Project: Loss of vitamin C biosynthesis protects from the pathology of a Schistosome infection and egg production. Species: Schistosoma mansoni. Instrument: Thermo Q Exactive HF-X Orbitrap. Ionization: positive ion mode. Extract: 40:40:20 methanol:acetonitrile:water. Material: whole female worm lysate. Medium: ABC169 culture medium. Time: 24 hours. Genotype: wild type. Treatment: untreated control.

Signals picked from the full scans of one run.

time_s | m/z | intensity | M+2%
695 | 315.078 | 1.1e5 | -
696 | 279.092 | 8.6e4 | -
696 | 89.079 | 7.9e4 | -
698 | 118.065 | 7.6e4 | -
699 | 325.159 | 2.1e5 | -
699 | 779.700 | 1.5e5 | -
699 | 428.035 | 8.1e4 | -
699 | 225.042 | 7.2e4 | -
699 | 331.044 | 6.8e4 | -
700 | 193.133 | 6.5e4 | -
701 | 88.076 | 2.4e6 | -
701 | 194.153 | 1.0e5 | -
702 | 817.715 | 7.4e4 | -
702 | 193.001 | 7.2e4 | -
702 | 391.283 | 5.5e4 | -
703 | 78.955 | 1.6e5 | -
703 | 298.943 | 1.2e5 | -
703 | 370.294 | 7.0e4 | -
705 | 113.090 | 7.4e4 | -
706 | 281.966 | 8.6e4 | -
706 | 199.107 | 7.5e4 | -
707 | 493.176 | 2.5e5 | -
707 | 779.422 | 1.1e5 | -
707 | 820.969 | 1.1e5 | -
707 | 143.039 | 8.1e4 | -
708 | 295.102 | 1.6e5 | -
708 | 159.076 | 8.9e4 | -
708 | 515.157 | 7.7e4 | -
708 | 272.017 | 7.5e4 | -
709 | 405.008 | 1.6e5 | -
709 | 156.073 | 1.5e5 | -
709 | 390.875 | 1.0e5 | -
709 | 598.066 | 8.3e4 | -
709 | 330.072 | 6.3e4 | -
710 | 178.122 | 9.7e4 | -
710 | 224.127 | 9.7e4 | -
711 | 156.080 | 2.0e5 | -
711 | 126.102 | 1.2e5 | -
711 | 299.977 | 6.4e4 | -
713 | 374.902 | 1.5e5 | -
